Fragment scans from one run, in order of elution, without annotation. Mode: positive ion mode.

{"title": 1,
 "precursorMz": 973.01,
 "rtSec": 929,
 "data": [[763.926,0.38],[784.282,0.35],[796.593,0.44],[810.557,0.67],[811.409,0.94],[839.506,0.45],[840.386,1.00],[937.568,0.48],[954.625,0.55],[955.423,0.42]]}

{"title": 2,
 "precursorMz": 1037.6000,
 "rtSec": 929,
 "data": [[684.510,0.07],[797.508,0.60],[798.522,0.24],[924.482,0.18],[925.630,0.12],[991.585,1.00],[992.594,0.48],[993.558,0.06],[1019.573,0.12],[1020.632,0.06]]}

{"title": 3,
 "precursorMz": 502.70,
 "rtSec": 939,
 "data": [[334.221,0.13],[413.786,0.16],[436.323,0.15],[441.466,1.00],[442.474,0.09],[444.797,0.27],[445.424,0.10],[446.185,0.12],[484.266,0.16],[492.223,0.52]]}

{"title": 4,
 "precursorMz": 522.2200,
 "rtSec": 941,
 "data": [[405.215,0.10],[405.923,0.06],[436.371,0.04],[441.505,0.08],[447.288,0.33],[448.062,0.22],[455.990,0.07],[465.124,0.07],[512.832,1.00],[513.542,0.61]]}

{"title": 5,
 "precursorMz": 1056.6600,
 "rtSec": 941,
 "data": [[701.518,0.37],[758.527,0.21],[768.488,0.37],[771.464,0.37],[823.427,0.28],[885.625,0.21],[895.542,0.27],[1038.088,0.37],[1038.706,1.00],[1039.622,0.60]]}

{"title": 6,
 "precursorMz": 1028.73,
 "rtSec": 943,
 "data": [[671.640,0.15],[672.547,0.19],[739.523,0.16],[742.542,0.22],[794.485,0.18],[856.659,0.12],[866.550,0.18],[913.654,0.12],[1009.587,1.00],[1010.643,0.31]]}

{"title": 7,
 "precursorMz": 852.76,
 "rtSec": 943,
 "data": [[498.376,0.28],[533.314,0.14],[561.179,0.07],[565.369,1.00],[566.444,0.32],[581.463,0.18],[623.525,0.10],[633.363,0.10],[651.460,0.78],[652.434,0.27]]}

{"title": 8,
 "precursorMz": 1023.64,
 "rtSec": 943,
 "data": [[668.497,0.32],[669.444,0.23],[735.484,0.25],[741.420,0.36],[793.477,0.20],[852.490,0.18],[862.595,0.22],[909.526,0.26],[1005.529,1.00],[1006.584,0.50]]}

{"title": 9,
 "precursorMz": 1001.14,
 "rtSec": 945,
 "data": [[784.314,0.34],[825.538,0.23],[838.549,0.21],[839.506,0.68],[868.404,0.24],[869.034,0.20],[956.433,1.00],[965.632,0.19],[982.669,0.73],[983.601,0.22]]}

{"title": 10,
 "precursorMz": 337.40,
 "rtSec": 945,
 "data": [[126.937,1.00],[128.952,0.22],[319.214,0.11]]}

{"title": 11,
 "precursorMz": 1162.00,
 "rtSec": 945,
 "data": [[667.427,0.09],[787.139,0.10],[789.092,0.10],[916.327,0.19],[1012.648,0.32],[1024.359,0.11],[1025.605,1.00],[1026.615,0.52],[1047.395,0.89],[1142.825,0.12]]}

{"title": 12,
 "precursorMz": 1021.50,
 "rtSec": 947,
 "data": [[520.432,0.47],[708.311,0.46],[793.279,0.31],[894.368,0.94],[895.529,0.57],[934.783,0.36],[977.244,1.00],[989.761,0.43],[990.577,0.48],[993.332,0.35]]}

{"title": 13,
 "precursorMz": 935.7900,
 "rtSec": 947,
 "data": [[498.372,0.37],[520.510,0.46],[565.365,1.00],[566.397,0.29],[581.411,0.23],[616.355,0.22],[651.405,1.00],[652.500,0.24],[765.448,0.26],[782.506,0.20]]}

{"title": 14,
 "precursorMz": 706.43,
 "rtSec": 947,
 "data": [[244.063,0.03],[303.138,0.03],[332.133,0.46],[388.119,0.13],[416.859,0.03],[418.440,0.02],[536.220,1.00],[540.088,0.02],[558.236,0.23],[632.580,0.02]]}

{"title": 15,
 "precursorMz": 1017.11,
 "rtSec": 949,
 "data": [[514.195,0.54],[592.648,0.33],[596.219,0.54],[597.497,0.35],[682.427,0.25],[895.612,0.24],[896.595,0.49],[958.527,1.00],[959.936,0.31],[982.434,0.26]]}

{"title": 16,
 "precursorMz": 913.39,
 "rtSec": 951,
 "data": [[581.162,0.62],[582.121,0.29],[583.344,0.31],[672.524,0.25],[739.636,0.30],[751.237,0.88],[839.533,0.98],[840.634,0.30],[894.740,0.93],[895.503,1.00]]}

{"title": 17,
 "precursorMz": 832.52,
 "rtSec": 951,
 "data": [[405.748,0.30],[417.123,0.59],[469.141,0.27],[562.352,0.24],[689.865,0.34],[718.717,0.28],[800.551,0.41],[801.679,0.27],[813.475,0.25],[814.435,1.00]]}

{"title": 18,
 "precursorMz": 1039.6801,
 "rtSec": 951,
 "data": [[677.365,0.36],[765.438,0.25],[866.404,0.20],[867.555,0.58],[868.521,0.19],[950.359,1.00],[951.468,0.38],[992.608,0.20],[1021.563,0.28],[1022.635,0.16]]}

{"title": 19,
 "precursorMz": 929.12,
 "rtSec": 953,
 "data": [[498.333,0.25],[565.346,0.86],[566.379,0.35],[567.272,0.25],[581.423,0.19],[609.415,0.21],[651.479,0.68],[652.405,0.26],[885.527,1.00],[886.613,0.56]]}

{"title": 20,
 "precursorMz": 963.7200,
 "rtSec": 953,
 "data": [[498.398,0.29],[565.380,1.00],[566.496,0.23],[581.349,0.23],[644.431,0.17],[645.485,0.14],[651.451,0.75],[652.509,0.15],[765.622,0.11],[808.523,0.17]]}

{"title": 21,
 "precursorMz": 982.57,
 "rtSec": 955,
 "data": [[595.369,0.08],[681.491,0.07],[759.532,0.21],[803.288,0.15],[865.646,0.11],[867.663,0.27],[868.495,0.49],[925.544,0.13],[937.763,0.27],[938.532,1.00]]}

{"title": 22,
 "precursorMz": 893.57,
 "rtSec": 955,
 "data": [[281.253,0.44],[497.196,0.42],[498.375,0.33],[565.393,0.90],[566.464,0.29],[649.458,0.37],[651.410,1.00],[652.555,0.23],[667.251,0.53],[875.423,0.33]]}

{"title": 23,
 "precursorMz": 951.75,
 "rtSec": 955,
 "data": [[498.362,0.30],[565.385,1.00],[566.335,0.30],[581.351,0.24],[632.391,0.22],[633.377,0.20],[651.489,0.85],[652.598,0.30],[660.324,0.12],[765.532,0.12]]}

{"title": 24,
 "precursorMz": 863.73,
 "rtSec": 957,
 "data": [[281.127,1.00],[370.155,0.09],[401.276,0.07],[497.128,0.87],[536.560,0.06],[554.280,0.09],[649.514,0.56],[667.311,0.92],[668.353,0.08],[845.393,0.46]]}

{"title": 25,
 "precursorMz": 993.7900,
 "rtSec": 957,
 "data": [[593.404,1.00],[594.555,0.32],[782.458,0.28],[783.419,0.17],[866.445,0.73],[867.542,0.32],[921.492,0.15],[965.423,0.23],[966.602,0.18],[975.530,0.23]]}

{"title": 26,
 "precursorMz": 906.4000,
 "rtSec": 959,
 "data": [[281.339,0.13],[490.599,0.35],[491.304,0.18],[540.225,0.70],[710.233,1.00],[778.470,0.86],[863.288,0.35],[868.038,0.19],[869.211,0.25],[888.283,0.16]]}

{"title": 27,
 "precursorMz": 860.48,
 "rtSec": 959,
 "data": [[281.241,1.00],[370.149,0.10],[401.138,0.07],[497.224,0.92],[536.342,0.07],[540.243,0.08],[554.502,0.10],[649.607,0.53],[667.382,0.92],[842.505,0.39]]}

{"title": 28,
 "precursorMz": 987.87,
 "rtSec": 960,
 "data": [[522.173,0.51],[523.011,0.29],[793.457,0.20],[866.568,1.00],[901.437,0.43],[928.943,0.30],[929.643,1.00],[930.742,0.26],[952.574,0.34],[969.387,0.20]]}

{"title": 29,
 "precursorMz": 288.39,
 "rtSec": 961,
 "data": [[88.014,0.15],[106.047,1.00],[227.176,0.41],[270.237,0.11]]}

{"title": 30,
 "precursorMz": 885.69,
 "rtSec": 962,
 "data": [[516.429,0.25],[548.439,0.28],[576.335,0.13],[583.357,1.00],[584.468,0.26],[599.409,0.20],[651.440,0.11],[669.459,0.67],[670.503,0.28],[783.524,0.24]]}

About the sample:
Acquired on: LTQ Advantage Max spectrometer
Run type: standard
Method: LTQ Advantage Max
Dataset: Cyanobacteria, secondary metabolites
